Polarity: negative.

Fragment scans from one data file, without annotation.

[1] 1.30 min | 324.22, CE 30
52.70 : 22; 53.24 : 21; 58.46 : 21; 60.46 : 20; 63.02 : 24; 68.49 : 21; 71.36 : 23; 82.06 : 21; 91.45 : 20; 95.47 : 28; 95.47 : 24; 117.04 : 21; 124.49 : 21; 134.43 : 20; 156.32 : 22; 169.12 : 36; 209.23 : 34; 229.53 : 23; 301.33 : 23; 303.52 : 32; 303.53 : 100; 324.22 : 99

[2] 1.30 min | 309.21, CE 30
51.71 : 21; 65.49 : 22; 85.15 : 24; 115.04 : 30; 158.95 : 21; 193.16 : 25; 203.35 : 21; 209.23 : 34; 209.23 : 22; 211.17 : 25; 247.21 : 57; 291.15 : 40; 291.20 : 100; 303.52 : 48; 303.53 : 60; 303.54 : 48; 303.54 : 38; 303.54 : 36; 309.16 : 23; 309.17 : 28; 309.21 : 44; 309.23 : 28

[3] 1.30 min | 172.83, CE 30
51.11 : 10; 51.18 : 9; 54.93 : 9; 58.91 : 9; 61.33 : 10; 63.65 : 9; 66.12 : 10; 66.24 : 10; 67.63 : 9; 70.87 : 9; 71.03 : 10; 76.24 : 11; 95.47 : 10; 96.73 : 9; 105.51 : 9; 106.15 : 9; 107.78 : 10; 109.83 : 9; 127.83 : 11; 128.42 : 10; 145.91 : 10; 172.83 : 100

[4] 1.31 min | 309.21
132.87 : 9; 134.86 : 7; 134.89 : 7; 144.92 : 6; 168.84 : 8; 170.83 : 13; 172.83 : 6; 173.93 : 5; 235.93 : 9; 277.18 : 100; 278.19 : 15; 291.20 : 72; 292.20 : 12; 293.18 : 13; 294.24 : 14; 305.22 : 39; 306.22 : 7; 309.21 : 16

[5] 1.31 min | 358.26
358.26 : 100

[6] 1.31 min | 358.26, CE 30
54.82 : 30; 58.84 : 30; 59.16 : 30; 60.90 : 33; 68.49 : 29; 70.91 : 30; 71.02 : 29; 74.08 : 30; 74.17 : 33; 82.95 : 31; 85.15 : 29; 107.78 : 32; 114.18 : 30; 163.25 : 35; 185.10 : 35; 207.42 : 30; 209.23 : 32; 210.29 : 29; 303.53 : 86; 303.53 : 51; 303.54 : 100; 335.41 : 29

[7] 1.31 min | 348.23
348.23 : 100

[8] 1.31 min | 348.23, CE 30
50.95 : 41; 58.75 : 36; 65.98 : 40; 68.45 : 34; 68.57 : 37; 71.51 : 33; 77.66 : 34; 105.22 : 33; 117.88 : 32; 127.95 : 34; 176.45 : 37; 209.23 : 33; 209.23 : 50; 228.03 : 33; 259.86 : 32; 290.10 : 35; 303.52 : 37; 303.53 : 80; 303.53 : 100; 303.54 : 52; 303.54 : 80; 303.54 : 34

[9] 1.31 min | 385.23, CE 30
62.72 : 54; 68.05 : 59; 73.88 : 56; 79.81 : 53; 89.46 : 56; 96.46 : 53; 107.78 : 61; 109.10 : 54; 155.70 : 56; 163.26 : 86; 187.56 : 53; 210.79 : 57; 210.93 : 67; 243.77 : 61; 286.31 : 53; 303.52 : 74; 303.54 : 71; 303.54 : 100; 317.00 : 60; 356.68 : 55; 357.58 : 54; 377.45 : 67

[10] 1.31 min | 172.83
132.87 : 20; 134.89 : 100; 136.89 : 32; 144.92 : 50; 168.84 : 35; 170.83 : 51; 172.83 : 30

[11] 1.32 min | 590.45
170.83 : 2; 277.18 : 22; 278.19 : 3; 291.20 : 15; 292.20 : 2; 293.18 : 3; 294.24 : 3; 305.22 : 8; 309.21 : 3; 319.23 : 5; 325.18 : 5; 348.23 : 31; 349.23 : 6; 350.23 : 10; 351.23 : 2; 358.26 : 100; 359.26 : 21; 360.26 : 3; 374.25 : 3; 375.25 : 3; 483.23 : 6; 484.36 : 7

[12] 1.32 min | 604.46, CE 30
51.12 : 61; 54.94 : 70; 58.99 : 59; 61.36 : 73; 61.99 : 86; 71.64 : 59; 74.76 : 62; 77.90 : 62; 107.78 : 90; 115.73 : 58; 125.44 : 59; 160.41 : 65; 163.26 : 83; 185.00 : 61; 212.31 : 60; 225.43 : 66; 246.48 : 61; 259.39 : 64; 291.20 : 100; 303.53 : 90; 322.36 : 62; 340.75 : 66

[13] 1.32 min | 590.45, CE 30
51.33 : 21; 61.99 : 100; 66.01 : 20; 76.43 : 20; 79.96 : 22; 82.86 : 22; 86.77 : 20; 97.18 : 23; 120.70 : 22; 121.56 : 21; 127.90 : 20; 168.24 : 20; 191.01 : 20; 209.23 : 26; 216.57 : 22; 251.00 : 24; 277.18 : 46; 303.53 : 80; 303.53 : 27; 380.82 : 20; 476.88 : 25; 545.87 : 22

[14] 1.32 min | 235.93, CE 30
50.84 : 36; 52.55 : 36; 56.37 : 35; 56.99 : 34; 60.17 : 34; 60.57 : 36; 63.15 : 34; 63.25 : 34; 65.41 : 36; 71.02 : 35; 76.68 : 36; 82.15 : 38; 87.25 : 36; 87.92 : 62; 102.95 : 55; 103.92 : 100; 111.03 : 35; 146.94 : 53; 210.15 : 35; 210.16 : 34; 230.82 : 36; 236.10 : 43

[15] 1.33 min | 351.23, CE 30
56.47 : 40; 60.91 : 47; 60.93 : 43; 61.34 : 43; 61.40 : 43; 63.73 : 51; 68.98 : 44; 71.41 : 42; 74.36 : 41; 75.50 : 40; 85.16 : 41; 85.33 : 40; 88.32 : 42; 97.61 : 46; 133.25 : 43; 231.93 : 51; 239.27 : 44; 303.52 : 57; 303.54 : 100; 303.54 : 46; 303.54 : 55; 311.84 : 45

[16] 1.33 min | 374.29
170.83 : 2; 235.93 : 2; 277.18 : 20; 278.19 : 3; 291.20 : 14; 292.20 : 2; 293.18 : 3; 294.24 : 3; 305.22 : 8; 308.22 : 2; 309.21 : 3; 319.23 : 5; 325.18 : 4; 348.23 : 32; 349.23 : 6; 350.23 : 10; 351.23 : 2; 358.26 : 100; 359.26 : 21; 360.26 : 2; 372.24 : 2; 374.25 : 3

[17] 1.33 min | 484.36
484.36 : 100

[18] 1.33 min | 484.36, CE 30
61.09 : 7; 63.24 : 7; 65.60 : 7; 65.97 : 7; 65.99 : 8; 68.58 : 7; 74.38 : 8; 84.27 : 8; 97.06 : 10; 125.10 : 100; 132.67 : 8; 177.13 : 7; 187.10 : 95; 209.23 : 7; 209.23 : 14; 303.52 : 9; 303.53 : 21; 303.53 : 28; 303.54 : 22; 438.22 : 24; 450.77 : 8; 484.36 : 42

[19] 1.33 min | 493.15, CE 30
60.54 : 31; 63.12 : 35; 65.69 : 35; 72.06 : 31; 74.07 : 34; 84.32 : 32; 92.92 : 43; 108.91 : 49; 122.62 : 33; 136.91 : 79; 151.43 : 39; 174.78 : 31; 180.90 : 52; 195.10 : 31; 209.23 : 42; 237.39 : 34; 291.58 : 32; 303.52 : 48; 303.53 : 94; 303.53 : 100; 331.50 : 32; 443.48 : 34

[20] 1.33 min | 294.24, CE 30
50.70 : 13; 57.03 : 15; 58.03 : 15; 59.01 : 14; 60.70 : 14; 61.33 : 13; 63.60 : 14; 63.63 : 13; 67.44 : 15; 68.40 : 13; 68.77 : 13; 71.66 : 13; 71.70 : 14; 74.68 : 13; 141.12 : 15; 141.13 : 100; 153.75 : 14; 155.14 : 15; 215.29 : 13; 222.16 : 19; 237.11 : 22; 294.24 : 78

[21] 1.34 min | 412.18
134.89 : 14; 136.89 : 4; 144.92 : 11; 158.97 : 2; 173.93 : 2; 277.18 : 16; 278.19 : 2; 291.20 : 12; 292.20 : 2; 293.18 : 2; 294.24 : 3; 305.22 : 7; 319.23 : 4; 325.18 : 2; 348.23 : 16; 349.23 : 3; 350.23 : 5; 358.26 : 100; 359.26 : 21; 360.26 : 3; 375.25 : 2; 412.18 : 2

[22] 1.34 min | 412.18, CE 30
53.13 : 15; 61.38 : 14; 63.38 : 15; 63.44 : 15; 65.52 : 15; 65.90 : 15; 68.91 : 14; 74.12 : 17; 85.16 : 18; 99.92 : 19; 115.92 : 100; 116.23 : 14; 116.93 : 50; 164.19 : 14; 209.23 : 28; 250.32 : 14; 303.53 : 24; 303.54 : 48; 303.54 : 30; 329.59 : 14; 366.85 : 14; 386.56 : 15

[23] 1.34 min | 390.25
132.87 : 2; 170.83 : 3; 277.18 : 26; 278.19 : 4; 291.20 : 19; 292.20 : 3; 293.18 : 3; 294.24 : 3; 305.22 : 10; 308.22 : 2; 309.21 : 3; 319.23 : 6; 325.18 : 4; 348.23 : 34; 349.23 : 7; 350.23 : 10; 351.23 : 2; 358.26 : 100; 359.26 : 21; 360.26 : 3; 374.25 : 4; 375.25 : 3

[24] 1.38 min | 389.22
389.22 : 100

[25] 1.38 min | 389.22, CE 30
60.83 : 5; 60.84 : 6; 61.99 : 9; 65.81 : 5; 68.60 : 6; 77.48 : 5; 81.93 : 5; 107.77 : 5; 107.83 : 5; 108.18 : 5; 139.85 : 5; 165.98 : 5; 275.90 : 5; 287.41 : 5; 289.92 : 5; 303.11 : 10; 303.52 : 6; 303.53 : 5; 303.54 : 5; 336.10 : 5; 344.90 : 5; 389.22 : 100

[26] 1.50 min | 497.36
132.87 : 27; 134.89 : 32; 144.92 : 23; 170.83 : 27; 173.93 : 34; 277.18 : 100; 291.20 : 70; 305.22 : 42; 308.22 : 24; 319.23 : 24; 339.20 : 26; 358.26 : 75; 374.25 : 28; 378.24 : 33; 389.22 : 21; 395.23 : 26; 405.26 : 66; 422.25 : 36; 473.20 : 31; 483.23 : 77; 484.23 : 26; 497.36 : 49

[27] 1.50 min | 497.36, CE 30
54.46 : 37; 60.90 : 31; 65.68 : 29; 71.17 : 32; 75.28 : 27; 79.34 : 28; 80.59 : 31; 84.20 : 28; 87.55 : 29; 95.47 : 29; 155.38 : 30; 162.98 : 27; 209.23 : 49; 215.12 : 29; 224.27 : 34; 246.22 : 27; 295.67 : 29; 303.52 : 100; 303.53 : 39; 303.54 : 56; 392.36 : 28; 488.29 : 29

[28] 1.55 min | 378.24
378.24 : 100

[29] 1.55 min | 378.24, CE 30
56.22 : 23; 63.18 : 28; 68.19 : 26; 68.34 : 26; 68.34 : 26; 68.63 : 24; 71.11 : 24; 71.22 : 27; 85.16 : 26; 91.15 : 23; 93.12 : 23; 209.23 : 54; 209.23 : 27; 220.92 : 23; 287.75 : 26; 303.52 : 42; 303.53 : 100; 303.53 : 60; 303.54 : 33; 303.54 : 24; 343.72 : 23; 364.53 : 27

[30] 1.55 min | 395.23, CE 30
56.69 : 58; 60.21 : 61; 60.83 : 60; 60.86 : 77; 61.99 : 100; 65.55 : 71; 75.34 : 57; 79.90 : 58; 86.81 : 65; 95.47 : 80; 96.28 : 58; 140.01 : 56; 146.94 : 58; 163.25 : 67; 163.26 : 60; 185.54 : 58; 199.57 : 69; 303.53 : 97; 303.54 : 74; 308.41 : 60; 379.99 : 57; 395.17 : 87
